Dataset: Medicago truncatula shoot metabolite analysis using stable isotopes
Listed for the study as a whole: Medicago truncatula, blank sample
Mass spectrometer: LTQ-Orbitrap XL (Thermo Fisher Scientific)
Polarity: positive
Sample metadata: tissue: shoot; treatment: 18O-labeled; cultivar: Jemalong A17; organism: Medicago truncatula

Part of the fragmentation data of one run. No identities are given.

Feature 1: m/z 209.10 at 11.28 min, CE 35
162.97=100
191.07=17
193.11=16
145.05=11
192.05=4
181.21=4
200.10=3
153.02=3
188.73=3
167.98=3
167.11=3
151.13=3
186.17=2
165.00=2
209.19=2
149.14=2
166.03=1
123.92=1
197.26=1
190.01=1
173.35=1
195.11=1

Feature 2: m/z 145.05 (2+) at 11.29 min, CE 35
133.03=100
124.01=92
127.02=67
99.03=19
141.80=16
97.00=15
121.41=12
153.22=11
85.02=10
112.55=8
135.49=6
115.01=6
109.05=5
100.99=5
130.37=4
100.30=4
117.00=3
103.92=3
101.94=2
68.98=2
128.12=2
129.51=2

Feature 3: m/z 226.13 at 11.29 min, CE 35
208.96=100
208.36=17
162.97=13
180.18=2
145.07=1

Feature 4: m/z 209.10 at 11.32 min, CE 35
162.93=100
191.03=26
193.02=18
144.97=9
192.12=4
151.22=4
200.06=4
209.02=3
181.05=3
167.06=3
165.04=3
168.01=3
185.95=3
149.18=2
152.96=2
197.27=2
133.12=2
188.48=2
166.06=2
194.08=1
195.03=1
126.96=1

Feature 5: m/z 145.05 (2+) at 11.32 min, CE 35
132.96=100
124.04=85
127.00=64
99.01=18
141.87=16
153.24=14
121.56=12
97.00=12
84.97=9
135.41=7
112.53=6
115.05=5
109.16=5
101.07=5
130.42=4
100.44=3
110.01=3
128.12=2
116.97=2
120.59=2
129.40=2
103.96=2

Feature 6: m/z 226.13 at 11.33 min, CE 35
208.86=100
162.95=13
180.12=2

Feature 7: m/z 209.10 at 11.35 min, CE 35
162.91=100
191.02=28
193.08=20
145.04=11
192.09=6
181.10=5
151.15=5
200.18=5
167.09=4
208.91=4
153.09=4
168.06=4
165.20=4
186.00=3
149.09=2
139.11=2
172.93=2
188.45=2
150.24=2
166.01=2
194.98=1
197.51=1

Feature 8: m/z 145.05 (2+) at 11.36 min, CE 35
132.94=100
124.00=89
127.00=82
99.02=23
141.84=18
97.07=17
121.57=14
153.30=13
85.07=13
124.60=10
133.61=10
135.53=8
112.58=8
115.06=8
109.10=6
130.32=5
100.97=4
116.99=3
101.98=3
100.31=3
110.04=3
104.11=2

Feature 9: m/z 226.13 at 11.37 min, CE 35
208.96=100
208.34=22
162.96=15
180.08=3
185.09=2
170.26=2
198.14=1

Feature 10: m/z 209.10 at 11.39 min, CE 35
162.96=100
191.05=29
193.15=20
145.08=10
192.27=6
199.91=6
181.21=4
167.11=4
151.19=4
168.06=4
149.02=3
152.92=3
188.37=3
165.13=3
209.13=2
166.12=2
197.12=2
186.16=2
135.08=2
139.26=2
173.10=1
150.16=1

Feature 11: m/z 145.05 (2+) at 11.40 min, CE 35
132.98=100
124.07=92
126.97=68
98.96=21
141.74=16
153.30=15
84.96=13
96.99=13
121.56=11
135.55=8
112.54=8
114.92=5
109.03=5
130.26=4
120.89=3
101.08=3
117.06=3
103.77=3
102.03=3
100.31=2
128.12=2
129.39=2

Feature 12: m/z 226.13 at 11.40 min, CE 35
208.92=100
208.27=17
162.96=11
185.03=3
180.18=2
226.17=2
205.25=1
170.08=1
198.17=1
184.36=1

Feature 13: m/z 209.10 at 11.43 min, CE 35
162.94=100
191.08=32
193.13=21
145.00=11
192.28=7
200.01=7
168.07=6
167.04=5
208.97=5
151.17=5
181.23=4
165.17=4
186.01=4
149.13=3
153.15=2
197.03=2
194.19=2
127.13=2
188.61=2
135.28=2
166.36=2
164.17=1

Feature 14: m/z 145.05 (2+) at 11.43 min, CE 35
133.01=100
124.08=95
126.97=76
99.05=22
153.50=15
141.81=15
97.05=14
121.56=12
84.96=11
112.63=7
135.54=7
115.14=6
101.04=5
130.38=4
109.07=4
116.92=4
101.98=3
100.36=3
109.99=3
103.30=2
127.95=2
120.61=2

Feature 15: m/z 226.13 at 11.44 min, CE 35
208.97=100
208.31=19
162.98=16
180.05=3
185.02=3
205.25=2
170.12=2
226.21=1
198.13=1

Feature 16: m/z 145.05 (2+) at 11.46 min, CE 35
133.02=100
124.06=92
127.06=81
99.00=23
141.87=20
153.29=15
121.49=11
96.96=10
84.97=9
112.51=9
135.58=8
114.94=5
130.45=5
109.04=4
117.17=4
101.10=4
101.97=4
100.33=3
103.22=3
128.08=3
120.64=2
109.93=2

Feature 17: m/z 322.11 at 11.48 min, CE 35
193.12=100
176.08=11
304.14=7
158.12=6
233.10=5
175.13=3

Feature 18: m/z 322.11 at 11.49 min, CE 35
193.10=100
176.06=11
304.22=7
158.13=6
233.13=4
175.16=2

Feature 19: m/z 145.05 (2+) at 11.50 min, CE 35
133.04=100
124.08=89
127.08=86
99.01=25
97.00=16
141.85=14
84.97=14
121.59=13
153.51=12
112.54=7
135.50=7
130.48=6
117.05=5
109.83=4
115.09=4
108.97=4
101.10=3
128.06=3
69.03=3
102.02=3
152.82=3
104.05=3

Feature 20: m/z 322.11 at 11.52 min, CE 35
193.10=100
176.05=11
304.22=7
194.09=6
158.07=5
233.18=4
175.10=3
305.22=2
177.04=1

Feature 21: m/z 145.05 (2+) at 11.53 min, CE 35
133.06=100
126.99=91
124.06=87
98.99=27
153.35=16
141.84=15
97.00=13
84.98=11
121.52=10
135.43=7
112.53=7
115.05=6
101.10=5
130.38=5
108.85=4
117.07=4
101.96=4
100.30=4
104.04=3
109.78=3
103.14=3
128.10=3

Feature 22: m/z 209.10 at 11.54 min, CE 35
162.91=100
191.08=32
193.09=28
145.04=9
192.19=7
168.04=7
181.19=6
199.85=6
167.13=4
188.26=4
209.04=3
151.04=3
149.19=3
165.19=3
195.05=3
166.34=2
173.16=2
139.19=2
153.10=2
194.16=2
164.15=2
186.01=2

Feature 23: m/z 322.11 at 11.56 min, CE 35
193.05=100
176.11=12
304.19=7
194.03=7
158.14=6
233.17=5
175.25=4
305.28=2

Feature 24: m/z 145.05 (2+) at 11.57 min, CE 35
132.98=100
127.02=93
124.07=85
98.96=26
85.00=14
97.07=14
121.55=12
141.76=12
153.28=12
135.55=7
112.46=6
114.94=5
109.11=5
101.01=5
130.34=5
116.95=4
102.01=4
100.25=3
103.99=3
120.67=3
129.45=2
69.00=2

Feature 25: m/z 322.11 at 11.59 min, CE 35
193.05=100
176.13=11
194.07=6
158.01=6
304.17=6
233.20=4
175.04=2
305.18=1

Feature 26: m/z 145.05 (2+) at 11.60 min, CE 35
127.02=100
132.91=95
124.06=81
98.99=28
96.99=19
84.97=16
141.88=15
153.26=15
121.54=11
133.53=9
135.60=8
112.55=7
115.01=6
109.09=5
117.14=5
101.07=4
103.84=4
130.47=3
69.03=3
110.05=3
100.20=3
128.15=3

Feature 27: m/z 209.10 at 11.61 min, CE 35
163.01=100
191.04=34
193.13=26
144.97=12
192.33=11
181.26=7
167.06=7
168.09=6
151.12=5
149.16=4
165.11=4
188.24=4
208.97=4
199.48=3
153.18=3
164.13=3
195.18=3
185.63=3
121.08=2
135.12=2
194.18=2
186.28=2

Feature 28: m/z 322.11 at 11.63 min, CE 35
193.06=100
176.07=11
194.16=6
158.05=5
304.22=5
233.09=4
175.11=2
305.25=1

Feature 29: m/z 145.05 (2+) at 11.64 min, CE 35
133.01=100
127.02=91
124.04=90
98.97=27
96.98=15
141.86=15
153.23=12
84.98=12
121.47=10
112.55=8
135.48=7
109.03=5
114.99=5
117.07=4
130.47=4
101.99=4
101.12=3
104.10=3
103.19=3
68.97=3
128.15=3
100.21=2

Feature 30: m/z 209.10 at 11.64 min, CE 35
162.91=100
191.02=44
193.16=29
144.98=10
192.26=8
151.01=7
168.05=6
167.16=6
200.00=6
181.27=5
188.45=5
209.04=4
153.01=4
166.23=3
186.01=3
164.15=3
194.11=3
149.09=3
165.10=3
195.03=3
127.05=3
173.06=3

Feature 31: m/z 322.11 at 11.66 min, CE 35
193.04=100
176.04=11
304.20=6
194.14=6
158.13=6
233.20=4
175.09=3
305.16=2

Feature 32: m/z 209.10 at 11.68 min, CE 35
163.07=100
191.12=42
193.01=37
181.04=12
145.07=11
192.09=8
162.41=8
167.05=6
151.15=6
209.04=5
188.47=5
153.06=5
186.09=5
167.95=5
190.49=4
149.15=4
197.11=4
199.97=3
164.98=3
139.15=3
124.00=3
123.06=3

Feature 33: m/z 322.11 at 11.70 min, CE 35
193.07=100
176.06=10
304.20=7
158.08=5
233.22=4
175.13=2

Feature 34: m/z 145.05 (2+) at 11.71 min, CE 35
127.04=100
132.99=85
124.06=81
99.00=27
96.97=15
141.88=15
153.21=14
85.04=12
121.58=9
135.57=8
112.52=7
114.97=6
116.98=5
100.98=4
130.41=4
108.99=4
102.04=4
128.14=3
109.78=3
104.02=3
100.28=3
68.92=3

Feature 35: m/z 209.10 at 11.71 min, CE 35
163.00=100
191.11=52
193.07=40
192.12=15
168.05=13
145.02=11
167.04=9
209.09=8
181.24=7
151.13=7
188.47=5
185.43=4
186.22=4
195.09=4
165.12=4
139.18=4
153.10=3
200.09=3
141.08=3
197.50=3
149.09=3
164.18=3

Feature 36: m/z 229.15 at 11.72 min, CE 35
142.08=100
69.99=18
169.94=10
211.06=9
124.08=8
114.01=4
126.11=3
205.82=3
182.97=3
201.20=3
212.13=2
187.99=2
229.25=2
187.16=2
185.00=1
198.92=1

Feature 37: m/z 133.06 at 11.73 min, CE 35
86.01=100
87.02=18
87.96=1
116.08=1

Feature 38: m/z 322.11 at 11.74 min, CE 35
193.09=100
176.08=10
304.19=8
158.03=6
233.18=5
175.14=3
276.00=1

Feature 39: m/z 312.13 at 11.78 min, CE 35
294.84=100
133.10=6
163.04=6
259.03=4
284.24=2
144.99=1
258.35=1

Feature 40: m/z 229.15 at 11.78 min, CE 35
142.06=100
69.94=18
170.10=10
124.15=8
211.08=7
114.08=5
201.10=4
183.10=3
126.12=3
205.69=3
188.05=3
212.12=2
199.10=2
187.06=2
229.15=1
185.08=1

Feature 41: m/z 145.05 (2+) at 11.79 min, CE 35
126.96=100
132.94=73
124.07=71
99.02=27
96.98=15
141.95=13
84.92=12
121.62=10
153.37=10
133.56=6
109.11=5
112.65=5
101.93=4
104.06=4
115.07=4
117.03=4
135.47=4
101.04=4
128.03=4
130.30=3
103.11=3
100.24=2

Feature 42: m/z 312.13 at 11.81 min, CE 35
294.97=100
294.15=13
133.09=9
162.97=6
259.09=4
145.12=2
284.17=2
258.43=1

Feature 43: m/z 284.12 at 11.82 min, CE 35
165.11=100
150.02=21
266.12=10
183.08=6
119.02=5
135.03=3
152.07=3
147.09=1

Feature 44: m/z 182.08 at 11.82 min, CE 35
165.03=100
136.07=26
140.97=3
158.96=1
161.36=1

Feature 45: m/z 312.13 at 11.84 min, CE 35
294.84=100
133.09=8
162.90=5
258.99=4
284.04=1
145.08=1

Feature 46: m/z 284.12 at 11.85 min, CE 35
165.11=100
150.06=21
266.14=10
183.16=7
119.06=6
135.15=3
152.14=2
147.07=1
120.01=1

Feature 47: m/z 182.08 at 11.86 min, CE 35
164.98=100
136.12=25
141.06=2

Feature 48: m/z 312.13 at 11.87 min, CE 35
294.90=100
133.08=8
163.07=6
258.98=4
293.50=2
284.26=2
145.14=2

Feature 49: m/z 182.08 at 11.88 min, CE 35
165.01=100
136.06=25
141.02=2
158.93=1

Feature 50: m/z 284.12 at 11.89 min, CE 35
165.06=100
150.10=20
266.19=11
119.08=6
183.09=5
135.09=4
265.52=2
152.21=2
239.13=2
134.18=1
267.00=1
149.22=1
120.11=1
269.25=1
147.04=1

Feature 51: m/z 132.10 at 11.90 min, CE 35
86.07=100
87.03=8

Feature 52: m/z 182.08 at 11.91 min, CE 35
165.01=100
136.09=27
140.93=1

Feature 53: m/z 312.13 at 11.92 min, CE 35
294.89=100
133.04=8
162.94=5
258.83=4
293.64=3
284.24=2
145.13=1
303.12=1
266.04=1
127.10=1
283.32=1
267.06=1
227.08=1
303.89=1
275.97=1

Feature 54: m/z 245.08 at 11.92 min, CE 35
112.99=100
226.99=11
225.19=7
228.09=3
199.15=3
185.20=2
200.14=2
116.06=2
222.08=2
201.16=2
217.12=2
134.17=1
236.07=1
204.06=1
230.25=1
244.93=1

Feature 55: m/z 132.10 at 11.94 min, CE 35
86.04=100
87.07=8

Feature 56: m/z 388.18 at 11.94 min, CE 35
208.96=100
324.94=50
370.79=32
163.00=30
145.10=13
127.09=4
369.65=3
329.11=3
344.36=1
288.95=1
252.16=1

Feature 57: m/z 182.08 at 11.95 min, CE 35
165.06=100
136.08=27
141.03=2
159.04=1

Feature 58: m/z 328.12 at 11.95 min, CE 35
310.94=100
166.08=76
292.99=46
310.27=22
248.96=13
275.22=6
132.16=1
149.13=1
205.19=1

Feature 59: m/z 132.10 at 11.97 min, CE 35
86.07=100
87.07=9

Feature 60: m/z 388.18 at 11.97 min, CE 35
208.87=100
324.99=54
370.68=31
162.97=27
145.06=12
369.47=4
127.10=3
288.92=2
138.16=2
344.27=2
328.97=2
342.28=2
132.03=1
346.84=1

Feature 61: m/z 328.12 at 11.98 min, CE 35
310.90=100
166.09=52
292.99=38
249.02=8
275.10=6
309.29=1

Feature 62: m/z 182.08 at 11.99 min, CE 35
165.07=100
136.03=25
140.95=3
164.14=2
158.93=1

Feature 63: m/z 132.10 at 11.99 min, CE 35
86.07=100
87.97=19
87.02=7
116.05=4
122.44=4
113.47=3
